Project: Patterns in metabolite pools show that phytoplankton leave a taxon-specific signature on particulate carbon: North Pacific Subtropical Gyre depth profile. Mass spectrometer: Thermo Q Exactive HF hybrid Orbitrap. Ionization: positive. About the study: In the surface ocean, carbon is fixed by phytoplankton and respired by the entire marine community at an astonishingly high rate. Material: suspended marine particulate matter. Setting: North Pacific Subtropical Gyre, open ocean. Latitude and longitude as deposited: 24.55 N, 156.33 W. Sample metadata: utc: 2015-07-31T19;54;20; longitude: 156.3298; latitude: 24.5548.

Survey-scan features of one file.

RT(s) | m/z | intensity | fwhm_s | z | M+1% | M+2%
488 | 347.149 | 4.3e4 | 3 | - | - | -
489 | 335.222 | 7.4e4 | 6 | - | - | -
491 | 271.060 | 7.5e4 | 3 | - | - | -
491 | 91.030 | 4.6e4 | 13 | - | - | -
493 | 620.265 | 2.2e5 | 3 | 1 | 35 | -
493 | 293.211 | 1.1e5 | 3 | 1 | 20 | -
493 | 347.186 | 6.7e4 | 3 | 1 | 23 | -
495 | 267.196 | 1.3e5 | 3 | 1 | 23 | -
495 | 260.555 | 5.9e4 | 2 | - | - | -
496 | 225.196 | 4.6e5 | 19 | 1 | 13 | -
496 | 141.047 | 3.3e5 | 2 | - | - | -
496 | 195.123 | 2.0e5 | 2 | - | - | -
496 | 110.060 | 2.0e5 | 2 | - | - | -
496 | 111.044 | 1.8e5 | 2 | - | - | -
496 | 96.045 | 1.7e5 | 2 | - | - | -
496 | 113.060 | 1.4e5 | 2 | - | - | -
496 | 123.056 | 1.3e5 | 2 | - | - | -
496 | 124.040 | 1.3e5 | 2 | - | - | -
496 | 130.086 | 1.1e5 | 2 | - | - | -
496 | 126.055 | 1.1e5 | 2 | - | - | -
496 | 281.117 | 6.8e4 | 3 | 1 | 21 | -
496 | 145.050 | 6.5e4 | 2 | - | - | -
496 | 128.071 | 5.9e4 | 2 | - | - | -
496 | 113.024 | 5.8e4 | 2 | - | - | -
496 | 172.115 | 5.6e4 | 2 | - | - | -
496 | 112.076 | 5.4e4 | 2 | - | - | -
496 | 109.029 | 5.4e4 | 3 | - | - | -
496 | 99.045 | 5.2e4 | 2 | - | - | -
496 | 115.039 | 4.6e4 | 2 | - | - | -
496 | 183.989 | 4.5e4 | 10 | - | - | -
496 | 98.061 | 4.3e4 | 2 | - | - | -
496 | 199.988 | 3.6e5 | 3 | - | - | -
496 | 319.227 | 4.9e4 | 7 | - | - | -
497 | 156.991 | 1.2e5 | 8 | - | - | -
498 | 304.691 | 7.2e4 | 130 | - | - | -
499 | 111.021 | 2.5e5 | 3 | - | - | -
500 | 223.133 | 8.2e4 | 3 | - | - | -
500 | 205.123 | 6.4e4 | 3 | - | - | -
500 | 91.030 | 4.4e4 | 5 | - | - | -
501 | 111.021 | 2.7e5 | 2 | - | - | -
501 | 195.994 | 9.0e4 | 430 | - | - | -
502 | 98.985 | 1.1e5 | 456 | - | - | -
502 | 111.021 | 2.8e5 | 3 | - | - | -
502 | 233.154 | 1.1e5 | 3 | 1 | 17 | -
503 | 156.991 | 1.2e5 | 7 | - | - | -
503 | 188.564 | 9.1e4 | 81 | - | - | -
503 | 123.046 | 4.5e4 | 4 | - | - | -
504 | 95.050 | 5.5e5 | 2 | 1 | 5 | -
504 | 127.039 | 5.2e5 | 2 | - | - | -
504 | 199.988 | 3.7e5 | 4 | - | - | -
504 | 116.053 | 1.8e5 | 2 | - | - | -
504 | 223.163 | 1.6e5 | 15 | - | - | -
504 | 124.040 | 7.3e4 | 2 | - | - | -
504 | 110.060 | 5.9e4 | 2 | - | - | -
504 | 96.045 | 5.7e4 | 2 | - | - | -
504 | 216.096 | 5.4e4 | 41 | - | - | -
504 | 183.989 | 4.9e4 | 8 | - | - | -
504 | 183.136 | 4.9e4 | 13 | - | - | -
504 | 126.055 | 4.4e4 | 4 | - | - | -
505 | 250.178 | 4.5e4 | 8 | - | - | -
505 | 315.159 | 3.3e5 | 3 | 1 | 21 | -
505 | 293.211 | 1.1e5 | 3 | 1 | 20 | -
505 | 415.233 | 4.9e4 | 3 | - | - | -
505 | 289.180 | 6.0e4 | 6 | 1 | 20 | -
506 | 199.988 | 3.8e5 | 3 | 1 | 5 | -
506 | 228.196 | 3.4e5 | 8 | 1 | 13 | -
506 | 111.021 | 2.6e5 | 2 | - | - | -
506 | 141.047 | 2.0e5 | 3 | - | - | -
506 | 127.050 | 1.3e5 | 2 | - | - | -
506 | 349.201 | 1.1e5 | 5 | 1 | 27 | -
506 | 394.259 | 6.2e4 | 6 | 1 | 28 | -
506 | 251.201 | 4.3e4 | 9 | - | - | -
507 | 111.021 | 2.7e5 | 6 | - | - | -
507 | 145.035 | 1.9e5 | 402 | - | - | -
507 | 156.991 | 1.1e5 | 3 | - | - | -
507 | 317.211 | 6.2e4 | 3 | - | - | -
508 | 200.008 | 4.9e4 | 276 | - | - | -
508 | 305.175 | 6.8e4 | 3 | - | - | -
508 | 287.164 | 4.3e4 | 3 | - | - | -
509 | 199.988 | 3.7e5 | 5 | 1 | 6 | -
509 | 359.222 | 4.5e4 | 29 | - | - | -
509 | 415.212 | 5.7e4 | 3 | 1 | 23 | -
510 | 316.249 | 8.6e4 | 3 | 1 | 22 | -
510 | 275.201 | 7.0e4 | 3 | - | - | -
510 | 235.169 | 6.1e4 | 5 | - | - | -
510 | 269.211 | 5.2e4 | 11 | - | - | -
510 | 156.991 | 1.1e5 | 2 | - | - | -
510 | 219.138 | 6.2e4 | 3 | - | - | -
511 | 172.170 | 1.2e5 | 3 | - | - | -
511 | 276.015 | 5.0e4 | 5 | - | - | -
512 | 440.286 | 8.7e4 | 4 | 1 | 24 | -
513 | 375.217 | 5.4e5 | 3 | 1 | 24 | -
513 | 111.021 | 2.7e5 | 13 | - | - | -
513 | 156.991 | 1.1e5 | 6 | - | - | -
513 | 381.225 | 4.8e4 | 2 | - | - | -
513 | 191.107 | 2.1e5 | 3 | 1 | 12 | -
513 | 199.112 | 1.9e5 | 3 | 1 | 17 | -
513 | 189.128 | 1.9e5 | 3 | 1 | 12 | -
513 | 171.117 | 1.2e5 | 3 | 1 | 14 | -
513 | 131.086 | 7.3e4 | 4 | - | - | -
513 | 173.096 | 6.8e4 | 3 | - | - | -
513 | 349.195 | 5.5e4 | 4 | - | - | -
513 | 285.185 | 5.1e4 | 5 | - | - | -
513 | 129.070 | 4.8e4 | 4 | - | - | -
513 | 314.107 | 4.8e4 | 3 | - | - | -
513 | 330.079 | 4.6e4 | 3 | - | - | -
513 | 119.086 | 4.6e4 | 6 | - | - | -
514 | 178.070 | 1.0e5 | 3 | 2 | 19 | -
514 | 157.101 | 5.6e4 | 3 | - | - | -
514 | 241.141 | 5.2e4 | 3 | - | - | -
514 | 284.041 | 5.1e4 | 11 | - | - | -
514 | 117.070 | 4.6e4 | 9 | - | - | -
514 | 198.584 | 4.5e4 | 3 | - | - | -
514 | 175.112 | 4.3e4 | 4 | - | - | -
514 | 199.169 | 8.3e4 | 6 | - | - | -
514 | 99.045 | 2.7e5 | 2 | - | - | -
514 | 195.123 | 2.6e5 | 2 | - | - | -
514 | 113.024 | 1.6e5 | 1 | - | - | -
514 | 113.060 | 1.3e5 | 1 | - | - | -
514 | 115.039 | 1.2e5 | 2 | - | - | -
514 | 123.056 | 9.2e4 | 2 | - | - | -
514 | 177.055 | 6.3e4 | 3 | - | - | -
514 | 145.050 | 6.0e4 | 2 | - | - | -
514 | 126.055 | 5.2e4 | 1 | - | - | -
515 | 207.138 | 6.6e4 | 4 | - | - | -
515 | 396.275 | 4.1e5 | 3 | 1 | 24 | 3
515 | 325.216 | 3.3e5 | 4 | 1 | 23 | -
515 | 361.238 | 2.7e5 | 4 | 1 | 26 | -
515 | 401.230 | 2.7e5 | 3 | 1 | 24 | -
515 | 424.306 | 1.8e5 | 3 | 1 | 23 | -
515 | 198.011 | 1.5e5 | 212 | - | - | -
515 | 273.185 | 6.6e4 | 3 | - | - | -
515 | 291.196 | 4.8e4 | 8 | - | - | -
515 | 417.196 | 4.7e4 | 3 | - | - | -
516 | 229.614 | 1.1e5 | 3 | 2 | 34 | -
516 | 245.154 | 9.5e4 | 3 | 1 | 16 | -
516 | 231.138 | 4.9e4 | 4 | - | - | -
516 | 205.123 | 4.6e4 | 6 | - | - | -
516 | 311.185 | 1.0e5 | 3 | 1 | 17 | -
516 | 245.175 | 4.9e4 | 3 | - | - | -
516 | 263.164 | 4.8e4 | 6 | - | - | -
516 | 599.305 | 4.7e4 | 3 | - | - | -
516 | 123.046 | 4.5e4 | 7 | - | - | -
517 | 612.375 | 1.5e5 | 3 | 1 | 34 | -
517 | 229.123 | 5.5e4 | 3 | - | - | -
519 | 333.206 | 1.0e5 | 10 | 1 | 22 | -
520 | 199.988 | 3.5e5 | 4 | - | - | -
520 | 307.191 | 1.0e5 | 3 | 1 | 20 | -
520 | 343.296 | 9.0e4 | 3 | 1 | 21 | -
520 | 289.180 | 7.8e4 | 4 | 1 | 19 | -
520 | 341.211 | 6.2e4 | 15 | - | - | -
520 | 351.217 | 1.2e5 | 3 | 1 | 19 | -
522 | 141.047 | 2.7e5 | 2 | 1 | 9 | -
522 | 109.029 | 1.9e5 | 2 | - | - | -
522 | 110.060 | 1.6e5 | 2 | - | - | -
522 | 96.045 | 1.4e5 | 2 | - | - | -
522 | 129.055 | 1.3e5 | 2 | - | - | -
522 | 126.055 | 9.7e4 | 2 | - | - | -
522 | 99.045 | 9.3e4 | 2 | - | - | -
522 | 123.056 | 9.3e4 | 2 | - | - | -
522 | 113.024 | 8.7e4 | 2 | - | - | -
522 | 124.040 | 7.2e4 | 2 | - | - | -
522 | 145.050 | 6.3e4 | 3 | - | - | -
522 | 115.039 | 6.0e4 | 2 | - | - | -
522 | 112.076 | 5.7e4 | 3 | - | - | -
522 | 98.061 | 5.7e4 | 1 | - | - | -
522 | 128.071 | 4.4e4 | 2 | - | - | -
522 | 137.065 | 4.3e4 | 3 | - | - | -
522 | 199.988 | 3.5e5 | 3 | - | - | -
523 | 123.046 | 4.4e4 | 2 | - | - | -
523 | 91.030 | 4.5e4 | 7 | - | - | -
524 | 156.991 | 1.1e5 | 2 | - | - | -
524 | 387.181 | 6.7e4 | 3 | - | - | -
524 | 432.239 | 6.3e4 | 3 | 1 | 26 | -
526 | 199.988 | 3.4e5 | 2 | - | - | -
526 | 195.102 | 2.2e5 | 16 | - | - | -
526 | 291.196 | 2.0e5 | 5 | 1 | 19 | -
527 | 337.237 | 1.4e5 | 3 | 1 | 18 | -
527 | 396.275 | 1.3e5 | 3 | - | - | -
527 | 319.227 | 8.9e4 | 3 | 1 | 22 | -
527 | 353.232 | 6.8e4 | 3 | 1 | 16 | -
527 | 368.243 | 6.1e4 | 3 | 1 | 29 | -
527 | 335.222 | 5.5e4 | 4 | - | - | -
527 | 91.030 | 4.3e4 | 3 | - | - | -
527 | 301.216 | 8.0e4 | 3 | 1 | 20 | -
528 | 199.988 | 3.4e5 | 4 | - | - | -
528 | 111.021 | 2.6e5 | 3 | - | - | -
528 | 167.070 | 9.4e4 | 17 | - | - | -
528 | 213.185 | 4.4e4 | 3 | - | - | -
529 | 309.206 | 8.5e4 | 3 | 1 | 20 | -
529 | 100.076 | 4.2e5 | 2 | - | - | -
529 | 111.044 | 3.4e5 | 2 | - | - | -
529 | 141.047 | 3.2e5 | 2 | - | - | -
529 | 113.060 | 2.6e5 | 2 | - | - | -
529 | 110.060 | 2.6e5 | 2 | - | - | -
529 | 99.045 | 2.5e5 | 2 | - | - | -
529 | 130.086 | 2.1e5 | 2 | - | - | -
529 | 126.055 | 1.9e5 | 2 | - | - | -
529 | 96.045 | 1.7e5 | 2 | - | - | -
529 | 124.040 | 8.5e4 | 2 | - | - | -
